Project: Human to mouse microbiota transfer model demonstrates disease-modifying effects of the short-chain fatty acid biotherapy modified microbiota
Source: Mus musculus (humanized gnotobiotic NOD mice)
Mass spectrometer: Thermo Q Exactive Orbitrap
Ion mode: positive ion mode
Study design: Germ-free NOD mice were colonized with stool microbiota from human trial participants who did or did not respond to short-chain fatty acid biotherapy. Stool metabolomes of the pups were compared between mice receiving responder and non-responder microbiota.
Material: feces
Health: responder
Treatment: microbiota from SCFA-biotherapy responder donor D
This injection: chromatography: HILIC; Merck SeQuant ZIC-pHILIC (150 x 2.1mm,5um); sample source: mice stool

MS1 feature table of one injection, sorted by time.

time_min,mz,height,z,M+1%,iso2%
18.07,149.1309,2.1e6,-,-,-
18.08,147.1130,1.3e6,-,-,-
18.10,481.2146,2.5e6,1,24,-
18.12,220.1548,3.2e6,1,18,-
18.12,224.1133,1.5e6,-,-,-
18.13,148.1494,2.3e6,-,-,-
18.13,228.1799,1.3e6,-,-,-
18.13,104.0708,1.2e6,-,-,-
18.13,242.1867,1.1e6,-,-,-
18.16,148.1141,3.2e6,-,-,-
18.16,275.1356,9.5e5,-,-,-
18.18,148.1548,2.6e6,-,-,-
18.18,324.6794,2.3e6,-,-,-
18.18,128.9537,9.3e5,-,-,-
18.19,323.1970,1.8e6,-,-,-
18.19,164.0921,9.9e5,-,-,-
18.24,325.1799,9.4e5,-,-,-
18.26,383.1233,1.4e6,-,-,-
18.34,190.1079,9.2e5,-,-,-
18.35,425.2138,1.4e6,1,24,-
18.37,238.1553,1.9e6,-,-,-
18.38,310.0755,1.3e6,-,-,-
18.41,359.1552,1.1e6,-,-,-
18.43,267.1570,1.3e6,-,-,-
18.49,280.1768,1.2e6,-,-,-
18.52,334.1767,1.1e6,-,-,-
18.57,330.1820,1.1e6,-,-,-
18.60,293.1709,1.8e6,-,-,-
18.67,248.1693,1.5e6,-,-,-
18.67,437.1879,1.0e6,-,-,-
18.68,118.0865,1.4e6,-,-,-
18.68,304.1658,9.3e5,-,-,-
18.71,106.0864,1.6e6,-,-,-
18.73,211.1447,1.1e6,-,-,-
18.74,316.1370,1.1e6,-,-,-
18.79,335.1579,1.0e6,-,-,-
18.84,279.1709,9.6e5,-,-,-
18.84,126.0916,8.7e5,-,-,-
18.85,241.1552,2.1e6,-,-,-
18.90,266.1868,4.6e6,-,-,-
18.90,320.1822,1.0e6,-,-,-
18.96,143.1182,1.6e6,-,-,-
18.98,355.2231,3.2e6,1,23,4
18.98,144.9825,1.1e6,-,-,-
18.99,281.1864,1.6e6,-,-,-
19.04,352.1797,1.2e6,-,-,-
19.09,499.2255,9.6e5,-,-,-
19.10,279.1559,1.6e6,-,-,-
19.10,137.1076,1.0e6,-,-,-
19.15,193.1342,1.8e6,-,-,-
19.17,253.1552,2.2e6,-,-,-
19.26,206.1525,3.5e6,2,27,-
19.28,157.1340,2.3e6,1,12,-
19.29,346.1765,2.4e6,1,26,-
19.31,228.1701,1.7e6,-,-,-
19.31,270.1817,9.0e5,-,-,-
19.32,296.1345,1.0e6,-,-,-
19.37,205.1552,1.1e6,-,-,-
19.40,452.1999,1.2e6,1,23,-
19.53,167.1183,2.2e6,-,-,-
19.59,296.1973,1.8e6,-,-,-
19.59,242.1613,9.2e5,-,-,-
19.60,398.2044,2.0e6,-,-,-
19.62,364.1869,1.2e6,-,-,-
19.62,340.1873,8.9e5,1,23,-
19.64,148.0971,2.1e6,-,-,-
19.68,345.1813,1.5e6,-,-,-
19.71,273.1567,1.0e6,-,-,-
19.76,128.1072,2.6e6,-,-,-
19.76,374.2371,1.2e6,-,-,-
19.78,267.1708,3.2e6,1,16,-
19.79,280.1398,1.2e6,-,-,-
19.87,231.1345,1.4e6,-,-,-
19.90,271.1657,1.8e6,-,-,-
19.90,248.1430,1.2e6,-,-,-
19.90,401.2401,9.5e5,-,-,-
19.95,260.1973,1.5e6,-,-,-
19.95,231.1708,1.1e6,-,-,-
19.97,326.2079,1.3e6,-,-,-
19.97,255.1457,8.7e5,-,-,-
19.98,393.2240,1.6e6,-,-,-
19.98,207.1134,1.2e6,1,16,-
19.98,284.1976,9.8e5,-,-,-
20.00,136.0971,4.1e6,-,-,-
20.00,237.1604,2.5e6,-,-,-
20.00,428.2150,1.2e6,1,26,-
20.00,267.1345,9.1e5,-,-,-
20.00,407.2294,8.7e5,-,-,-
20.01,145.1200,3.5e6,-,-,-
20.01,290.1506,1.1e6,-,-,-
20.03,253.1750,1.1e6,-,-,-
20.05,147.1131,2.6e6,1,7,-
20.05,228.1436,1.6e6,-,-,-
20.06,350.1712,1.1e6,-,-,-
20.08,435.2607,1.0e6,-,-,-
20.09,206.1394,1.3e6,-,-,-
20.13,179.0926,1.9e6,2,21,-
20.14,357.1779,4.2e6,1,17,-
20.14,348.1922,2.3e6,-,-,-
20.14,138.1120,2.0e6,-,-,-
20.14,370.2336,1.2e6,1,26,-
20.16,537.2457,1.8e6,-,-,-
20.16,137.1076,1.2e6,-,-,-
20.17,256.1658,1.3e6,-,-,-
20.17,381.2499,9.2e5,-,-,-
20.22,197.1292,3.6e6,-,-,-
20.22,234.0776,2.9e6,-,-,-
20.22,449.2403,2.3e6,1,32,-
20.22,324.1918,1.6e6,1,20,-
20.22,338.2074,1.3e6,-,-,-
20.22,373.1755,1.2e6,1,22,-
20.22,295.1657,1.1e6,-,-,-
20.22,361.1971,1.0e6,-,-,-
20.22,164.0672,9.6e5,-,-,-
20.25,465.2714,4.2e6,1,23,-
20.25,215.6554,2.5e6,-,-,-
20.25,285.1601,9.2e5,-,-,-
20.28,306.1814,9.2e5,-,-,-
20.28,337.1759,9.0e5,-,-,-
20.30,356.2183,4.7e6,1,22,-
20.30,336.1920,2.0e6,1,28,-
20.30,248.6354,1.3e6,-,-,-
20.30,341.7644,9.0e5,-,-,-
20.30,216.1575,8.9e5,-,-,-
20.31,387.1076,8.8e5,-,-,-
20.33,380.1820,3.3e6,-,-,-
20.33,292.6528,1.1e6,-,-,-
20.33,352.1870,9.2e5,-,-,-
20.33,310.0753,8.8e5,-,-,-
20.35,236.1499,2.4e6,-,-,-
20.35,264.1712,2.1e6,-,-,-
20.35,155.1181,1.3e6,-,-,-
20.35,254.1869,1.1e6,-,-,-
20.36,280.1661,2.5e6,-,-,-
20.36,239.1588,2.1e6,-,-,-
20.36,404.1339,1.7e6,-,-,-
20.36,276.7284,1.5e6,-,-,-
20.36,369.0973,1.3e6,-,-,-
20.36,367.1866,1.1e6,-,-,-
20.36,392.2181,9.5e5,-,-,-
20.38,152.1401,2.0e6,-,-,-
20.38,151.5806,1.8e6,-,-,-
20.39,153.1298,2.6e6,-,-,-
20.39,128.6229,2.5e6,-,-,-
20.39,398.1925,2.1e6,-,-,-
20.39,224.1289,1.8e6,-,-,-
20.39,179.1183,1.7e6,-,-,-
20.39,295.1848,1.5e6,-,-,-
20.39,151.6531,1.2e6,-,-,-
20.41,292.1513,3.7e6,-,-,-
20.41,152.1142,2.1e6,-,-,-
20.41,326.1708,1.1e6,-,-,-
20.42,341.2630,4.5e6,-,-,-
20.42,244.1783,3.4e6,-,-,-
20.42,391.2343,2.5e6,-,-,-
20.42,245.1861,2.2e6,-,-,-
20.42,316.1994,1.1e6,-,-,-
20.42,224.1762,1.0e6,-,-,-
20.42,182.1291,1.0e6,-,-,-
20.42,263.1610,9.8e5,-,-,-
20.44,338.2210,1.8e6,-,-,-
20.44,276.1704,1.5e6,-,-,-
20.44,199.1808,1.4e6,-,-,-
20.44,200.1891,1.4e6,-,-,-
20.44,199.1449,1.3e6,-,-,-
20.44,242.1503,1.3e6,-,-,-
20.44,114.1277,1.0e6,-,-,-
20.46,387.2491,1.5e6,-,-,-
20.46,364.2443,1.4e6,-,-,-
20.46,340.1396,1.3e6,-,-,-
20.46,227.1505,9.9e5,-,-,-
20.47,151.6716,2.5e6,-,-,-
20.47,149.1077,1.3e6,-,-,-
20.47,152.1106,1.1e6,-,-,-
20.47,128.9537,1.1e6,-,-,-
20.49,303.2477,3.8e6,-,-,-
20.49,445.2414,2.0e6,-,-,-
20.49,365.2396,1.0e6,-,-,-
20.49,366.2028,9.8e5,-,-,-
20.49,269.1694,9.4e5,-,-,-
20.49,453.8464,9.1e5,-,-,-
20.49,398.2282,9.0e5,-,-,-
20.50,312.1918,3.0e6,-,-,-
20.50,162.9295,9.6e5,-,-,-
20.52,351.2506,1.3e6,-,-,-
20.52,162.6171,1.2e6,-,-,-
20.52,322.6792,9.3e5,-,-,-
20.52,151.5918,9.0e5,-,-,-
20.53,268.1660,4.3e6,-,-,-
20.53,145.1199,3.7e6,-,-,-
20.53,325.1765,9.8e5,-,-,-
20.53,425.2137,9.1e5,-,-,-
20.55,296.1611,1.9e6,-,-,-
20.55,576.2558,1.0e6,-,-,-
20.56,437.2034,2.5e6,1,26,-
20.56,421.2450,1.3e6,-,-,-
20.56,399.1179,1.0e6,-,-,-
20.58,327.1916,2.8e6,-,-,-
20.58,179.1292,1.7e6,-,-,-
20.58,104.0945,9.0e5,-,-,-
